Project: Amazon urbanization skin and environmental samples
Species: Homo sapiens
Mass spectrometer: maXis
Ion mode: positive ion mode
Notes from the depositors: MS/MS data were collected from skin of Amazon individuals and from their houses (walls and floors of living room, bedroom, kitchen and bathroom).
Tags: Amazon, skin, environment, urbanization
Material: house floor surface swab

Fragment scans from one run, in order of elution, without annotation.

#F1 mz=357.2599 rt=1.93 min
93.0707: 39
97.1008: 36
108.0502: 27
114.0965: 47
157.0848: 32
159.0995: 29
171.1216: 41
182.0548: 34
183.1008: 85
184.1061: 39
185.0471: 35
185.1012: 30
186.1087: 28
197.0798: 48
200.1074: 30
201.0450: 28
206.0025: 32
207.1426: 40
221.0392: 31
246.0180: 27
246.0804: 27
263.0735: 29
283.1104: 32
303.2384: 31
307.1177: 32
339.0796: 34
355.2796: 61
357.2596: 100

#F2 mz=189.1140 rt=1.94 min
85.0650: 63
87.0438: 48
93.0726: 57
96.0828: 46
109.1033: 62
113.0964: 67
125.0902: 55
127.0006: 58
130.0898: 100
131.0540: 46
131.9591: 52
137.9799: 49
142.9607: 52
144.1111: 62
149.9639: 46
152.9586: 47
153.0963: 50
155.1095: 73
158.9992: 59
159.0694: 65
164.9703: 58
166.9834: 53
170.0233: 76
171.1003: 49
172.1034: 54
175.0605: 60
179.0815: 53
189.1134: 50

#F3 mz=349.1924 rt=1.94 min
99.0420: 64
118.0869: 61
143.0986: 100
153.0521: 60
154.9987: 53
157.0175: 77
165.1235: 60
171.0852: 57
180.9914: 77
190.1306: 74
191.0703: 58
193.0778: 60
195.1190: 76
207.0996: 63
211.0926: 56
221.0244: 66
223.1457: 72
237.1165: 64
239.9812: 58
261.0685: 63
263.0799: 62
269.1084: 78
301.1098: 64
305.0482: 60
308.2406: 89
333.3058: 56
340.2411: 73
349.1964: 84

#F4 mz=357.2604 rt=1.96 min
114.1325: 25
125.0945: 28
143.1033: 29
156.1045: 27
174.0072: 29
178.0761: 39
179.0308: 39
183.0967: 48
184.0936: 26
195.0689: 31
195.0923: 33
199.0842: 36
215.0535: 26
217.0112: 26
223.0886: 30
224.1057: 28
225.0816: 27
225.1098: 26
232.1436: 31
249.0486: 28
265.1410: 33
286.0951: 31
298.0608: 30
303.6711: 28
323.1848: 25
330.0001: 39
355.2806: 65
357.2585: 100

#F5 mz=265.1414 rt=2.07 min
83.0835: 27
89.0652: 45
98.9727: 28
109.0423: 35
111.0486: 40
119.0697: 31
154.9789: 28
156.9851: 26
157.0499: 31
162.0848: 47
168.0898: 26
171.0800: 37
175.1210: 39
177.1208: 28
180.0672: 30
180.0890: 30
180.1446: 32
189.1259: 30
193.0805: 33
198.0457: 27
209.0697: 31
215.0624: 26
224.0970: 26
226.0206: 33
247.0832: 29
249.0645: 33
255.1184: 37
265.1406: 100

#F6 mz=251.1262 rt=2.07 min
85.0631: 21
93.0707: 21
111.0779: 20
111.9807: 19
115.0242: 21
121.1023: 18
133.1011: 21
140.0778: 19
152.0012: 18
163.1140: 21
167.0681: 20
175.1499: 21
177.0045: 18
179.0363: 19
180.0859: 16
183.0997: 16
193.1358: 17
208.1079: 22
208.9462: 16
215.1732: 18
217.0758: 17
227.0379: 17
229.1156: 18
230.0041: 18
233.0867: 18
240.0582: 18
241.1282: 19
251.1249: 100

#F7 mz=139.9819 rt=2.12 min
79.9479: 27
94.0282: 29
94.0745: 28
95.0857: 30
97.0595: 27
97.9902: 28
98.9549: 25
101.0383: 29
109.0412: 55
111.0820: 52
113.0984: 62
114.0964: 26
116.9647: 56
118.0458: 30
121.0302: 23
121.0625: 31
121.9714: 27
122.0448: 27
122.9722: 29
123.0825: 26
124.0516: 29
126.9592: 29
127.0453: 40
129.0475: 31
129.9434: 35
137.0263: 26
139.9844: 100

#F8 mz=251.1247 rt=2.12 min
79.0209: 15
99.0874: 19
114.9708: 13
119.0913: 17
121.1022: 15
123.0858: 15
124.0870: 16
135.0808: 14
137.1357: 15
149.1275: 13
151.0736: 13
168.9982: 21
169.0189: 15
169.9973: 20
172.0798: 16
175.0788: 13
188.1155: 14
197.1095: 15
203.0852: 15
219.0484: 15
221.1218: 19
233.0016: 17
234.0862: 13
235.1337: 16
235.1702: 21
240.0611: 20
241.0725: 16
251.1247: 100

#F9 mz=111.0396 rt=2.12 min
83.0599: 100
83.0871: 95
88.0240: 80
93.0668: 72
111.0433: 64

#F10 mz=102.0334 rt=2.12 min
79.0172: 83
83.0835: 25
84.9595: 41
85.9602: 7
88.0233: 100
97.0322: 39
98.9312: 20

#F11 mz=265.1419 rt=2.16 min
81.0699: 39
83.8736: 35
85.0998: 34
123.0836: 40
139.1100: 34
147.0904: 33
155.0828: 37
166.0238: 39
179.0814: 77
182.9113: 40
189.1613: 36
193.1854: 33
195.1055: 33
197.0313: 33
200.0876: 35
205.0163: 33
213.1308: 34
219.0249: 34
219.0632: 34
221.1602: 49
226.1042: 36
229.0763: 46
232.0285: 35
235.0849: 34
239.1533: 38
247.0916: 35
253.0648: 33
265.1441: 100

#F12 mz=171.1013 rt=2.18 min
83.0781: 30
85.0649: 21
92.0646: 29
93.0668: 26
99.0441: 66
101.0263: 30
107.0821: 33
110.0723: 26
111.0778: 15
112.0101: 27
112.0437: 26
117.0736: 26
125.0955: 39
131.0289: 35
135.0785: 37
136.0669: 28
142.0564: 26
148.0154: 28
151.9496: 28
153.0200: 24
153.0882: 82
154.0571: 25
155.0704: 46
155.1060: 44
158.0129: 23
160.0562: 26
162.0670: 37
171.0992: 100

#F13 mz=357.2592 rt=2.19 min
130.0952: 24
145.0816: 20
181.0545: 28
182.0868: 20
183.1018: 98
187.0944: 22
195.0937: 20
196.0726: 21
197.0758: 23
197.1206: 23
199.0901: 55
200.0988: 25
200.2423: 23
206.0879: 21
211.0924: 27
217.0844: 25
224.1028: 29
229.0432: 23
231.0604: 24
251.1236: 21
258.1182: 28
271.0718: 20
278.1248: 23
279.2400: 28
302.1521: 22
340.1528: 23
340.2555: 20
357.2579: 100

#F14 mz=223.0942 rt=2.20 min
95.0489: 8
97.9666: 9
131.9750: 9
132.9749: 9
133.0964: 11
139.0772: 11
141.9552: 9
143.1009: 10
146.0915: 9
155.0853: 10
159.0492: 8
160.0989: 9
161.0966: 9
163.1038: 9
165.0033: 10
171.0747: 12
181.0876: 8
181.1250: 9
182.9812: 10
183.0323: 13
183.1026: 9
191.0251: 12
192.0486: 9
193.0611: 10
204.0325: 13
204.9423: 8
211.0722: 8
223.0939: 100

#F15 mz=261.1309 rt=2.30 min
83.0454: 6
87.0456: 6
95.0140: 7
99.0459: 6
101.0623: 6
127.1126: 7
129.0543: 5
132.1006: 6
135.0785: 6
149.0977: 12
155.1397: 7
168.0562: 6
171.0123: 7
178.1541: 9
181.0609: 8
185.0876: 5
189.0851: 6
190.0730: 7
200.0679: 7
207.1384: 8
223.0624: 8
225.1471: 7
226.1520: 11
228.1295: 7
231.0937: 6
245.1735: 8
251.0921: 6
261.1317: 100

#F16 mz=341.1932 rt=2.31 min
95.0818: 23
139.0795: 23
143.0011: 27
153.0889: 23
161.0613: 23
163.1139: 25
181.0784: 100
183.0297: 22
183.0981: 99
194.0956: 25
195.0745: 29
209.0409: 24
212.0727: 23
213.1192: 25
225.1247: 30
231.0061: 22
237.1194: 28
252.1201: 22
259.0645: 25
287.0846: 31
301.0025: 23
301.0370: 47
305.1383: 26
306.2123: 28
307.1976: 34
322.6560: 28
325.1785: 31
339.1746: 22

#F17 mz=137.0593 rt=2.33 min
91.0526: 31
100.9624: 26
107.0523: 27
109.0610: 30
111.0779: 27
114.9666: 26
124.9145: 13
125.0545: 32
129.0453: 42
137.0581: 100

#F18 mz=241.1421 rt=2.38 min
95.0838: 46
99.0450: 39
104.0723: 58
111.9701: 41
123.0815: 38
123.1123: 41
125.0967: 41
129.0611: 54
144.9619: 45
145.0936: 54
147.0856: 40
149.0960: 75
151.0394: 40
163.0567: 47
163.0762: 39
171.0487: 46
181.0489: 42
181.0888: 41
182.0878: 53
182.1218: 39
194.1510: 40
207.1347: 80
210.0309: 46
217.0757: 39
222.0926: 44
223.0969: 65
223.1290: 100
241.1440: 63

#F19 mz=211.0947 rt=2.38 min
91.0488: 56
93.0707: 55
96.0925: 61
97.0988: 52
111.0800: 56
112.0459: 50
114.0497: 56
121.0957: 75
124.0317: 70
125.0630: 53
149.0645: 51
151.1137: 66
152.1115: 54
153.0872: 51
155.0655: 60
157.1021: 56
164.0751: 55
169.0965: 75
172.1999: 64
187.1380: 52
191.0939: 73
192.0900: 73
193.0473: 82
193.0876: 57
193.1253: 100
195.0573: 50
195.1023: 52
209.0726: 66

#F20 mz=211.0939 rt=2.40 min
85.0979: 51
93.0707: 53
97.0263: 53
97.0674: 82
99.0409: 57
106.0713: 54
116.0006: 73
126.0435: 75
128.1165: 52
130.0867: 52
137.0194: 56
149.0887: 55
163.0759: 55
165.1259: 100
166.0187: 55
167.0089: 54
167.0747: 79
168.9698: 71
169.1275: 76
171.1423: 63
174.0675: 92
185.0258: 67
191.0883: 54
192.0927: 69
193.1190: 70
195.0600: 60
195.0939: 55
208.0963: 56

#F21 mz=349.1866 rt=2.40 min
81.0681: 20
99.0855: 24
110.0368: 21
118.0847: 20
140.1060: 21
147.0422: 20
151.0345: 21
151.0907: 22
153.0545: 21
154.9838: 22
183.1077: 42
185.0785: 60
196.1032: 20
200.0567: 22
204.9935: 20
236.0583: 21
237.0459: 26
249.0455: 20
265.0860: 22
271.1471: 21
281.0534: 20
283.9806: 20
285.0201: 20
286.0750: 26
312.1479: 22
313.1110: 23
315.1581: 20
349.1849: 100

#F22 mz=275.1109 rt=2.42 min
97.0262: 17
132.0982: 17
137.0355: 18
141.0959: 31
145.0145: 17
159.0992: 15
181.0874: 15
188.0690: 14
190.1440: 14
191.0552: 18
193.1245: 22
195.0743: 14
197.1112: 14
200.0396: 14
203.0369: 18
205.1300: 15
206.0878: 17
212.1333: 16
217.1106: 32
222.1634: 18
225.1216: 16
231.0754: 16
233.0803: 15
235.0999: 18
240.1318: 18
254.1885: 15
256.0302: 14
275.1140: 100

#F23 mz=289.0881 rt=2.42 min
86.1003: 39
93.0341: 29
119.0912: 29
120.0826: 26
121.1021: 29
123.0438: 28
139.0373: 84
141.0511: 40
151.1003: 28
161.0980: 30
183.0994: 30
189.0873: 30
197.0870: 31
202.0664: 34
205.0132: 33
208.1248: 31
209.0695: 31
211.1356: 27
215.1320: 33
217.1341: 38
222.0805: 33
230.1124: 30
231.0897: 59
243.0874: 27
255.0069: 43
281.0699: 27
285.1038: 34
289.0893: 100

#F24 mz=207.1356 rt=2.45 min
87.0475: 60
123.0837: 64
135.0808: 62
139.0538: 58
141.0914: 54
143.1128: 56
145.1008: 57
147.0880: 53
147.1258: 56
149.0952: 100
151.0761: 56
153.0904: 89
157.0099: 76
165.0672: 78
167.1118: 59
170.0880: 62
172.1086: 67
176.0441: 72
181.0047: 63
185.0416: 78
187.0727: 71
188.0965: 58
189.1066: 61
189.1258: 68
190.0856: 72
191.1131: 78
192.0404: 57
196.0615: 84

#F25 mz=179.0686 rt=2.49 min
93.0649: 30
94.0745: 60
97.0929: 37
105.0330: 75
107.0831: 31
119.0436: 32
123.0770: 35
124.0294: 41
132.0823: 36
139.0514: 35
139.9201: 32
141.0889: 27
143.0010: 34
143.1080: 35
146.0458: 68
146.0722: 37
147.0432: 37
151.1089: 37
152.0648: 37
152.0967: 7
154.0694: 9
160.0385: 42
161.0612: 42
168.0433: 45
168.0717: 48
170.0984: 45
176.0719: 44
179.0670: 100

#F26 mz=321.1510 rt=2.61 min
114.0965: 9
123.0462: 8
151.0639: 9
151.0835: 11
160.0789: 8
161.0715: 10
163.0772: 8
165.0876: 15
169.9663: 8
177.0495: 8
184.0641: 9
187.0402: 10
205.1018: 9
220.1328: 8
223.1101: 12
228.1327: 12
231.1785: 9
241.1252: 9
260.1057: 10
262.0105: 9
262.1360: 9
273.1118: 10
277.0950: 9
286.1155: 10
303.1424: 26
305.1455: 10
313.2133: 10
321.1506: 100

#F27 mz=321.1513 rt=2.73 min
93.0764: 26
137.0659: 31
139.0374: 26
151.0956: 31
160.0411: 28
165.0880: 34
173.1298: 34
177.1022: 29
179.0655: 26
190.0866: 28
195.0384: 28
199.1102: 30
219.0544: 30
227.0438: 26
228.1385: 27
247.1011: 30
249.0393: 30
249.1836: 32
256.0750: 28
257.0622: 30
279.1205: 30
283.1170: 32
290.1005: 35
303.1486: 69
304.1403: 38
305.1322: 27
313.0794: 29
321.1504: 100

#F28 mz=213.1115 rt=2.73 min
93.0702: 72
97.9902: 52
109.0714: 81
111.0443: 48
113.0921: 49
119.0979: 49
123.1145: 63
135.0808: 51
136.0832: 52
137.0951: 51
138.0429: 55
151.1127: 53
167.0730: 73
168.1078: 65
171.0643: 55
172.9912: 71
176.0508: 66
177.1022: 53
178.1090: 58
180.0564: 51
194.0885: 64
195.1278: 54
197.0258: 63
197.0872: 56
197.1191: 50
207.1482: 49
210.0337: 74
213.1107: 100

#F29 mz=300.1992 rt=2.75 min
93.0704: 30
95.0508: 31
114.0687: 39
133.0885: 70
137.0565: 43
161.0951: 37
169.0292: 33
169.0510: 33
172.0329: 29
175.1524: 38
179.0388: 30
181.0581: 31
181.1223: 34
187.0291: 37
205.1216: 31
206.0908: 32
217.0580: 30
223.0593: 31
241.0848: 30
253.0711: 33
255.0420: 29
257.2513: 36
258.2583: 33
267.1680: 31
268.0753: 38
271.1016: 31
281.2200: 33
283.1744: 100

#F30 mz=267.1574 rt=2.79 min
81.0699: 9
85.1047: 9
94.0629: 11
95.0909: 9
113.0582: 8
113.1343: 18
125.0588: 11
126.0680: 13
132.0572: 9
133.1033: 9
137.1008: 8
145.1079: 9
148.1120: 10
162.1100: 9
169.0972: 11
189.1267: 11
191.1048: 9
192.1147: 11
208.0934: 10
209.0800: 15
209.1176: 14
221.1542: 9
245.0675: 8
249.1087: 9
249.1475: 13
250.1541: 10
251.1235: 14
267.1562: 100

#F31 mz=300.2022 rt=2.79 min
95.0449: 16
109.0298: 20
109.0630: 16
123.0802: 27
137.0589: 34
151.0955: 17
167.1039: 19
172.9964: 19
179.0999: 16
185.0777: 17
195.1202: 20
199.1129: 17
202.0269: 20
217.0932: 19
219.1043: 32
223.1306: 18
225.0683: 16
229.1183: 17
232.1465: 16
249.0078: 16
252.2463: 19
257.2459: 24
258.0638: 16
258.2363: 18
271.0946: 27
283.1740: 100
284.1775: 37
298.1671: 17

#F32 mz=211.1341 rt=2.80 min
85.0612: 57
86.0966: 38
91.0582: 62
95.0826: 38
99.0442: 100
111.0443: 37
117.0865: 42
119.0826: 40
121.1022: 51
122.0579: 40
123.0748: 43
131.0789: 41
135.0819: 37
150.0661: 49
151.0358: 45
153.0874: 38
155.0654: 61
167.0679: 51
171.1006: 94
175.1120: 43
178.0506: 37
187.1297: 45
191.0660: 44
191.0883: 38
192.1505: 43
193.1378: 41
195.1244: 46
195.1688: 46

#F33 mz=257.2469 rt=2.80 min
97.0654: 58
109.0669: 56
113.0624: 55
135.0900: 68
139.0707: 69
144.1014: 64
151.0369: 62
151.1200: 75
162.0644: 58
163.0809: 64
169.0654: 70
175.0393: 55
175.1445: 55
179.0654: 61
190.0509: 79
195.0716: 66
200.0341: 58
215.0340: 56
219.0896: 61
221.1158: 84
227.1156: 71
231.0604: 68
239.0932: 70
239.1234: 100
239.1694: 63
241.1346: 80
244.1224: 63
257.2457: 90

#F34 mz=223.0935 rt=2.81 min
79.0509: 29
85.0282: 32
99.0413: 30
105.0663: 24
108.0852: 26
111.0778: 29
112.1279: 37
119.0870: 27
129.0542: 24
137.0961: 24
141.9663: 24
146.1034: 25
147.1217: 29
149.0959: 32
157.0970: 27
161.0663: 24
166.0724: 24
167.0707: 32
179.0255: 51
179.1425: 25
183.0901: 25
195.0772: 25
205.1255: 43
206.1278: 24
206.8849: 26
207.1080: 29
210.0912: 25
223.0937: 100

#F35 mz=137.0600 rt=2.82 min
75.9983: 9
94.0475: 12
95.0818: 18
121.1000: 8
122.0382: 15
137.0599: 100

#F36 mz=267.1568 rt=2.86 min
95.0876: 11
111.0443: 13
113.1322: 10
132.0915: 13
139.1006: 10
144.0466: 11
145.1055: 12
161.0632: 11
167.1066: 10
170.0543: 12
174.1026: 13
179.0521: 11
183.1005: 14
186.1114: 11
193.0086: 21
193.0776: 12
195.1078: 10
207.0680: 11
209.1121: 19
231.1338: 16
237.0857: 10
246.0085: 12
248.1330: 11
249.1083: 10
249.1396: 12
261.0650: 10
265.0956: 12
267.1559: 100

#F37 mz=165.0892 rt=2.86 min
94.0764: 17
95.0799: 12
107.0872: 19
119.0610: 12
121.0322: 14
123.0803: 13
124.0494: 17
124.0804: 17
129.0927: 14
133.1056: 18
137.0868: 12
137.9868: 18
138.0615: 13
139.0983: 11
140.9756: 12
141.9806: 16
142.0375: 13
143.0010: 11
144.0060: 14
147.0614: 15
147.1217: 19
148.0806: 15
148.9722: 15
149.0353: 20
151.0369: 11
152.9708: 19
154.0546: 21
165.0924: 100

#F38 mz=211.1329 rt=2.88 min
85.0668: 56
93.0696: 43
95.0843: 92
111.1134: 44
115.0412: 50
121.0650: 53
125.0540: 47
134.1075: 49
139.0795: 46
140.0397: 47
149.0960: 50
150.0612: 44
153.0914: 47
160.0511: 63
165.0927: 100
167.0697: 78
169.1213: 76
173.0889: 62
175.1121: 83
179.0601: 59
183.1399: 50
189.0629: 57
192.1065: 71
193.0845: 75
193.1189: 74
195.0723: 47
208.0733: 47
211.1355: 79

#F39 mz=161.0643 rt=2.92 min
90.0273: 9
97.1008: 18
107.0914: 15
111.0758: 8
117.0328: 16
125.0945: 15
134.0684: 10
138.0499: 16
138.9928: 10
139.0528: 16
139.9815: 11
142.1205: 11
143.1047: 26
143.1271: 14
150.0759: 17
154.9987: 11
157.0100: 15
159.0493: 18
161.0640: 100

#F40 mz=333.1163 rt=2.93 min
99.1112: 2
111.0809: 2
125.0633: 2
137.0606: 11
138.0602: 2
145.0825: 3
150.0466: 2
167.0710: 10
171.0684: 2
182.1304: 2
187.0930: 2
205.0807: 3
212.0814: 2
215.1060: 2
219.0572: 2
222.0925: 2
228.1024: 2
259.0997: 2
270.1202: 2
275.1088: 11
276.1159: 2
283.0835: 2
297.1726: 3
304.2465: 2
315.1246: 2
318.1829: 2
331.2086: 2
333.1171: 100

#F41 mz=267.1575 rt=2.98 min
85.0649: 21
101.0596: 12
129.0339: 12
129.0543: 10
131.0871: 13
135.0877: 10
135.1155: 11
165.0902: 17
168.1310: 12
171.0617: 10
172.0511: 14
178.0506: 11
179.0920: 12
180.1166: 11
183.0969: 11
189.0964: 11
189.1284: 11
191.0361: 11
207.1338: 19
209.1162: 24
221.0390: 11
235.0849: 14
236.0430: 11
249.0811: 11
249.1510: 21
250.2296: 11
251.1456: 11
267.1536: 100

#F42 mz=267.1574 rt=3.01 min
84.0795: 9
89.0604: 8
95.0845: 9
109.0631: 13
111.0800: 8
121.1015: 8
123.0812: 11
127.0790: 10
129.0724: 9
134.0914: 10
137.1009: 10
145.1056: 8
159.0869: 12
184.1287: 8
189.1246: 8
190.0949: 13
191.1214: 9
199.0429: 8
207.1368: 8
209.1168: 14
234.1593: 8
237.0613: 8
241.0263: 9
241.0726: 9
249.1118: 13
249.1500: 11
251.1203: 12
267.1557: 100

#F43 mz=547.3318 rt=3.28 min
131.0714: 11
133.0856: 100
134.0900: 14
147.0662: 11
169.0515: 11
177.1114: 51
211.1328: 11
220.0670: 11
221.1401: 25
222.1368: 16
233.1229: 9
238.0789: 14
265.1625: 20
271.1240: 10
280.1541: 9
307.1097: 67
307.1510: 16
308.1128: 10
309.1885: 13
327.1982: 9
347.1622: 12
353.2247: 9
387.1416: 10
459.2733: 9
503.3128: 9
531.2507: 9
545.2089: 11
547.3315: 85

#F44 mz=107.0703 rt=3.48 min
89.0583: 100

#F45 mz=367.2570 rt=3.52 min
127.0783: 2
151.0737: 4
153.0889: 3
156.1353: 3
183.0955: 3
183.1465: 8
185.1150: 100
186.1162: 9
187.1168: 4
189.1286: 3
191.1398: 3
193.1265: 3
205.1316: 9
206.1321: 2
218.1295: 7
236.1394: 12
237.1358: 4
262.1423: 2
313.1850: 2
317.0811: 2
333.2028: 2
349.2038: 2
365.1647: 3
365.1960: 4

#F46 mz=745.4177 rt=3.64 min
127.1126: 4
181.0528: 4
220.0795: 4
267.1142: 4
267.1619: 4
280.1377: 4
297.0355: 5
313.1040: 4
325.1965: 4
331.1351: 4
331.1749: 4
351.1795: 4
353.1841: 6
363.2274: 4
368.2186: 5
395.2332: 5
399.1913: 4
407.2067: 5
421.1404: 4
499.1996: 8
500.1826: 5
527.2078: 4
541.1526: 4
548.1677: 4
576.2645: 4
580.2324: 5
743.2264: 4
745.4208: 100

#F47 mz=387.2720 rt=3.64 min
80.0582: 3
89.0595: 7
103.0392: 3
133.0857: 7
137.0626: 3
143.1081: 4
150.0613: 4
153.0853: 4
155.1010: 7
165.0918: 5
177.1065: 4
178.1187: 10
181.1214: 3
183.1023: 4
183.1525: 5
185.1125: 4
197.1123: 4
203.0698: 3
205.1316: 100
206.1333: 15
207.0987: 6
211.0935: 4
223.1315: 4
295.1916: 3
353.1977: 4
353.2270: 4
367.2257: 4
385.2869: 7

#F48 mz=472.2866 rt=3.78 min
89.0590: 29
102.0664: 43
103.0376: 17
124.0784: 17
133.0856: 64
151.0726: 16
155.1006: 40
164.1032: 25
173.0864: 14
177.1118: 100
183.1493: 17
199.1259: 48
213.1076: 16
235.1302: 16
243.1506: 20
253.1420: 18
261.1262: 16
265.1660: 18
267.1504: 14
289.1366: 27
290.1387: 16
290.1784: 19
291.1402: 29
291.1514: 16
292.1581: 17
373.2336: 21
469.2770: 21
470.2707: 15

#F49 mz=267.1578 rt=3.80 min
85.0430: 9
87.0456: 9
99.0410: 16
109.0662: 10
111.0827: 10
119.0862: 11
121.1067: 8
123.1167: 8
125.0619: 9
129.0611: 11
139.0768: 10
152.0787: 10
171.1194: 20
174.0964: 8
175.0631: 9
181.1278: 11
189.1270: 10
191.1097: 12
197.1012: 8
211.1300: 9
231.1351: 10
233.1520: 12
248.1416: 14
248.9922: 10
249.1470: 22
249.1756: 14
251.1628: 9
267.1559: 100

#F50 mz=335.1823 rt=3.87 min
105.0684: 13
125.0612: 10
125.1012: 11
129.0611: 12
137.0957: 13
139.0796: 10
145.0878: 10
151.1044: 17
153.0901: 19
159.1195: 14
166.0547: 10
167.1069: 10
173.0619: 12
177.0900: 10
181.0548: 13
183.0889: 10
190.0785: 10
211.1456: 11
215.0404: 14
243.1297: 10
255.1581: 12
277.1081: 10
299.2007: 14
318.1700: 10
319.1915: 16
333.2091: 15
333.2513: 11
335.1822: 100

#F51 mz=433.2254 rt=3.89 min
89.0604: 15
107.0488: 72
131.0478: 22
133.0540: 16
147.0812: 19
149.0621: 14
159.0774: 27
173.0947: 40
181.0509: 15
187.1098: 33
189.0904: 16
213.1295: 30
235.1687: 27
239.0910: 16
249.1477: 49
251.1266: 24
253.1800: 24
295.1679: 16
307.1684: 100
308.1709: 20
335.1776: 15
349.1773: 21
361.1750: 31
362.1776: 25
363.1784: 16
417.2211: 22
431.2815: 16
433.2282: 19
